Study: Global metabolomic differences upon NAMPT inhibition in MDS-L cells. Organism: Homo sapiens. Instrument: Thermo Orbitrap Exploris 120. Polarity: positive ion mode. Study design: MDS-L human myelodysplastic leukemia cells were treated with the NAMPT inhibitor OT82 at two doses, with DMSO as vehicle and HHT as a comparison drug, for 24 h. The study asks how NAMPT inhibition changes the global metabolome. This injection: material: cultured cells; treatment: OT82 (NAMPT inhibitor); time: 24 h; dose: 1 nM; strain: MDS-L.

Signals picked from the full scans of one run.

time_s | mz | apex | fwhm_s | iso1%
228 | 157.974 | 2.6e5 | 2 | -
228 | 74.531 | 2.4e5 | 1 | -
228 | 178.981 | 2.4e5 | 1 | -
228 | 139.041 | 2.2e5 | 1 | -
228 | 430.214 | 2.1e5 | 2 | -
228 | 326.937 | 2.1e5 | 1 | -
228 | 169.006 | 2.0e5 | 1 | -
228 | 213.010 | 2.0e5 | 2 | -
228 | 82.022 | 1.9e5 | 2 | -
228 | 246.863 | 1.9e5 | 1 | -
228 | 366.798 | 1.6e5 | 1 | -
228 | 104.542 | 1.6e5 | 1 | -
228 | 766.575 | 1.2e5 | 2 | -
229 | 175.492 | 5.0e5 | 3 | -
229 | 184.485 | 4.7e5 | 2 | -
229 | 70.013 | 4.6e5 | 3 | -
229 | 123.049 | 3.9e5 | 2 | -
229 | 371.264 | 3.1e5 | 2 | -
229 | 130.035 | 3.0e5 | 1 | -
229 | 176.492 | 2.9e5 | 1 | -
229 | 418.748 | 2.6e5 | 3 | -
229 | 706.539 | 2.4e5 | 2 | -
229 | 164.984 | 2.4e5 | 1 | -
229 | 189.489 | 2.3e5 | 2 | -
229 | 131.055 | 1.9e5 | 1 | -
229 | 122.964 | 1.8e5 | 1 | -
229 | 478.329 | 1.7e5 | 2 | -
229 | 153.959 | 1.6e5 | 2 | -
229 | 137.964 | 1.5e5 | 2 | -
229 | 746.606 | 1.4e5 | 3 | -
229 | 725.532 | 1.4e5 | 2 | -
229 | 352.291 | 3.9e5 | 3 | -
229 | 421.278 | 3.1e5 | 1 | -
229 | 193.999 | 2.8e5 | 1 | -
229 | 104.030 | 2.7e5 | 2 | -
229 | 155.987 | 2.4e5 | 2 | -
229 | 783.573 | 1.7e5 | 3 | -
229 | 392.733 | 1.4e5 | 1 | -
229 | 131.022 | 4.5e5 | 3 | -
229 | 760.586 | 3.8e5 | 4 | 44
229 | 407.756 | 3.6e5 | 2 | 55
229 | 431.756 | 3.4e5 | 2 | -
229 | 150.988 | 2.5e5 | 4 | -
230 | 196.994 | 4.5e5 | 4 | -
230 | 117.024 | 4.4e5 | 3 | -
230 | 224.989 | 4.1e5 | 5 | -
230 | 181.996 | 4.1e5 | 4 | -
230 | 96.515 | 4.0e5 | 5 | -
230 | 131.023 | 3.9e5 | 3 | -
230 | 734.571 | 3.8e5 | 4 | -
230 | 114.022 | 2.7e5 | 2 | -
230 | 161.494 | 2.7e5 | 5 | -
230 | 127.972 | 4.0e5 | 6 | -
230 | 117.026 | 3.5e5 | 4 | -
230 | 313.929 | 2.6e5 | 6 | -
230 | 96.011 | 3.1e5 | 6 | -
230 | 221.994 | 2.0e5 | 6 | -
230 | 119.514 | 4.6e5 | 5 | -
231 | 842.836 | 2.8e5 | 2 | -
231 | 83.060 | 2.1e5 | 17 | -
231 | 224.992 | 2.8e5 | 6 | -
231 | 841.336 | 4.3e5 | 1 | -
231 | 797.055 | 3.7e5 | 3 | -
232 | 132.004 | 3.4e5 | 8 | -
232 | 834.550 | 2.6e5 | 2 | -
232 | 343.787 | 2.4e5 | 2 | -
232 | 139.041 | 2.2e5 | 12 | -
233 | 121.966 | 1.8e5 | 4 | -
233 | 757.303 | 1.6e5 | 1 | -
233 | 880.747 | 2.2e5 | 3 | -
233 | 114.022 | 1.9e5 | 7 | -
233 | 145.986 | 1.8e5 | 5 | -
233 | 857.571 | 2.7e5 | 4 | -
233 | 860.671 | 2.1e5 | 2 | -
234 | 93.004 | 3.2e5 | 6 | -
234 | 942.212 | 2.3e5 | 1 | -
234 | 184.485 | 2.6e5 | 10 | -
234 | 104.031 | 1.4e5 | 4 | -
234 | 117.027 | 1.9e5 | 5 | -
234 | 102.010 | 3.0e5 | 5 | -
234 | 792.773 | 1.7e5 | 2 | -
235 | 203.081 | 1.6e5 | 2 | -
235 | 94.003 | 1.8e5 | 7 | -
235 | 199.975 | 1.4e5 | 7 | -
235 | 779.610 | 5.0e5 | 2 | -
235 | 150.014 | 4.1e5 | 12 | -
235 | 757.402 | 3.9e5 | 2 | -
235 | 101.011 | 1.8e5 | 5 | -
235 | 199.029 | 1.7e5 | 9 | -
235 | 284.911 | 2.4e5 | 6 | -
235 | 142.991 | 1.8e5 | 3 | -
235 | 83.038 | 1.5e5 | 2 | -
236 | 114.517 | 1.6e5 | 9 | -
236 | 120.526 | 1.5e5 | 3 | -
237 | 857.371 | 1.7e5 | 2 | -
237 | 714.894 | 1.6e5 | 5 | -
237 | 72.937 | 1.3e5 | 10 | -
237 | 174.957 | 1.2e5 | 7 | -
237 | 283.910 | 3.8e5 | 7 | -
237 | 145.035 | 4.1e5 | 30 | -
